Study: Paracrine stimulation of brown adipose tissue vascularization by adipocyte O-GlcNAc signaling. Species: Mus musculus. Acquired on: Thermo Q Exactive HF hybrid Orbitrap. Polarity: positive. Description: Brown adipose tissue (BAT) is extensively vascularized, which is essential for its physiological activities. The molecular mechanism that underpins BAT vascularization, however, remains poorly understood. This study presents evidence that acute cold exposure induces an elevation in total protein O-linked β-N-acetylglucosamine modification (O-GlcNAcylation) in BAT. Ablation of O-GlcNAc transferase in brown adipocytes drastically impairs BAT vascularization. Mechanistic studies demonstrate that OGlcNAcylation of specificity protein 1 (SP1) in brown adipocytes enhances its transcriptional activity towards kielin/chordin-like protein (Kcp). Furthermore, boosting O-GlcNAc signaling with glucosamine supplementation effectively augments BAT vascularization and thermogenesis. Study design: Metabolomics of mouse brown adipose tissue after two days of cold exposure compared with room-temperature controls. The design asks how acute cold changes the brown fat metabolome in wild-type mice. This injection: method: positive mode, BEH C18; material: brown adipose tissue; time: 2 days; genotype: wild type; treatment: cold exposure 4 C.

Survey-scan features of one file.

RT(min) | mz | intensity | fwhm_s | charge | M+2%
9.72 | 381.2073 | 6.5e5 | 3 | - | -
9.72 | 135.1170 | 6.0e5 | 8 | - | -
9.72 | 76.3155 | 5.9e5 | 3 | - | -
9.72 | 305.7310 | 5.2e5 | 5 | - | -
9.72 | 583.0271 | 4.6e5 | 2 | - | -
9.72 | 93.0700 | 4.6e5 | 8 | - | -
9.72 | 114.0915 | 4.6e5 | 6 | - | -
9.72 | 169.6222 | 4.3e5 | 4 | - | -
9.72 | 287.2859 | 4.1e5 | 6 | - | -
9.72 | 280.1625 | 3.9e5 | 16 | - | -
9.72 | 71.0703 | 3.3e5 | 4 | - | -
9.73 | 367.1946 | 2.6e6 | 3 | - | -
9.73 | 383.1670 | 2.5e6 | 3 | - | -
9.73 | 366.2318 | 2.3e6 | 3 | 1 | -
9.73 | 382.2043 | 1.8e6 | 4 | - | -
9.73 | 311.2367 | 1.3e6 | 2 | - | -
9.73 | 212.2013 | 1.1e6 | 4 | - | -
9.73 | 385.1673 | 1.0e6 | 3 | - | -
9.73 | 664.4396 | 9.6e5 | 2 | - | -
9.73 | 240.2323 | 8.6e5 | 5 | - | -
9.73 | 302.9407 | 7.9e5 | 4 | - | -
9.73 | 163.1484 | 7.5e5 | 5 | - | -
9.73 | 536.3723 | 5.9e5 | 2 | - | -
9.73 | 128.1072 | 5.7e5 | 4 | - | -
9.73 | 452.3952 | 4.8e5 | 5 | - | -
9.73 | 314.3055 | 4.7e5 | 7 | - | -
9.73 | 280.9783 | 4.6e5 | 5 | - | -
9.73 | 413.3240 | 4.4e5 | 6 | - | -
9.74 | 587.4380 | 7.1e5 | 2 | - | -
9.75 | 239.2372 | 3.0e6 | 3 | 1 | -
9.75 | 369.2402 | 2.9e6 | 3 | 1 | -
9.75 | 683.5431 | 2.0e6 | 2 | 1 | -
9.75 | 325.7553 | 1.4e6 | 2 | - | -
9.75 | 88.3151 | 1.4e6 | 3 | - | -
9.75 | 350.2561 | 1.3e6 | 3 | - | -
9.75 | 337.2923 | 1.3e6 | 3 | - | -
9.75 | 415.2369 | 1.2e6 | 2 | - | -
9.75 | 88.3160 | 9.9e5 | 3 | - | -
9.75 | 612.5562 | 7.7e5 | 3 | - | -
9.75 | 184.0735 | 6.2e5 | 2 | - | -
9.75 | 82.8197 | 4.7e5 | 3 | - | -
9.75 | 137.1327 | 4.5e5 | 4 | - | -
9.75 | 94.0415 | 3.9e5 | 6 | - | -
9.75 | 376.3422 | 3.4e5 | 2 | - | -
9.76 | 508.3769 | 2.1e6 | 3 | 1 | -
9.76 | 304.2520 | 2.0e6 | 4 | - | -
9.76 | 519.4504 | 7.5e5 | 2 | - | -
9.76 | 325.3212 | 5.2e5 | 6 | - | -
9.76 | 177.1641 | 4.5e5 | 5 | - | -
9.76 | 249.1852 | 3.7e5 | 5 | - | -
9.76 | 149.9722 | 3.3e5 | 2 | - | -
9.76 | 161.0963 | 3.2e5 | 3 | - | -
9.77 | 359.1667 | 4.9e6 | 3 | 1 | 50
9.77 | 343.1944 | 4.6e6 | 2 | - | -
9.77 | 221.1538 | 1.7e6 | 2 | - | -
9.77 | 358.1697 | 1.4e6 | 2 | - | -
9.77 | 235.1693 | 1.1e6 | 3 | - | -
9.77 | 343.2030 | 7.5e5 | 2 | - | -
9.77 | 121.1014 | 6.0e5 | 7 | - | -
9.77 | 76.3106 | 5.7e5 | 2 | - | -
9.77 | 207.1383 | 5.1e5 | 2 | - | -
9.77 | 107.0857 | 4.7e5 | 9 | - | -
9.77 | 337.2733 | 4.4e5 | 5 | - | -
9.77 | 337.2398 | 4.3e5 | 4 | - | -
9.77 | 76.3112 | 4.3e5 | 2 | - | -
9.77 | 223.1695 | 3.5e5 | 3 | - | -
9.77 | 151.1483 | 3.5e5 | 5 | - | -
9.78 | 313.2347 | 3.5e6 | 2 | - | -
9.78 | 349.2113 | 6.7e5 | 2 | - | -
9.78 | 497.4682 | 4.0e5 | 3 | - | -
9.78 | 191.1797 | 3.7e5 | 5 | - | -
9.78 | 420.3449 | 3.6e5 | 3 | - | -
9.79 | 302.2455 | 2.6e6 | 4 | 1 | -
9.79 | 210.1103 | 1.3e6 | 4 | - | -
9.79 | 398.3628 | 8.3e5 | 3 | - | -
9.79 | 266.1726 | 7.7e5 | 4 | - | -
9.79 | 360.3237 | 7.6e5 | 4 | - | -
9.79 | 522.5980 | 6.9e5 | 3 | - | -
9.79 | 142.1229 | 5.9e5 | 7 | - | -
9.79 | 341.3051 | 4.7e5 | 5 | - | -
9.79 | 282.3012 | 4.3e5 | 3 | - | -
9.79 | 127.1119 | 4.3e5 | 4 | - | -
9.79 | 311.1853 | 3.7e5 | 4 | - | -
9.79 | 377.2662 | 3.6e5 | 2 | - | -
9.80 | 325.2112 | 2.6e6 | 2 | - | -
9.80 | 278.2454 | 2.6e6 | 4 | - | -
9.80 | 188.1284 | 1.3e6 | 4 | - | -
9.80 | 550.3878 | 7.7e5 | 2 | - | -
9.80 | 332.2795 | 4.5e5 | 3 | - | -
9.80 | 293.2472 | 4.0e5 | 4 | - | -
9.80 | 162.1127 | 3.5e5 | 8 | - | -
9.80 | 334.1698 | 4.9e6 | 4 | 1 | 60
9.80 | 363.3080 | 4.0e6 | 2 | - | -
9.80 | 339.1625 | 3.5e6 | 4 | 1 | 19
9.80 | 172.1334 | 3.2e6 | 3 | - | -
9.80 | 615.4064 | 2.9e6 | 3 | 1 | -
9.80 | 94.8190 | 2.6e6 | 2 | - | -
9.80 | 303.2168 | 2.5e6 | 4 | - | -
9.80 | 94.8199 | 1.8e6 | 2 | - | -
9.80 | 675.4865 | 1.7e6 | 2 | 1 | -
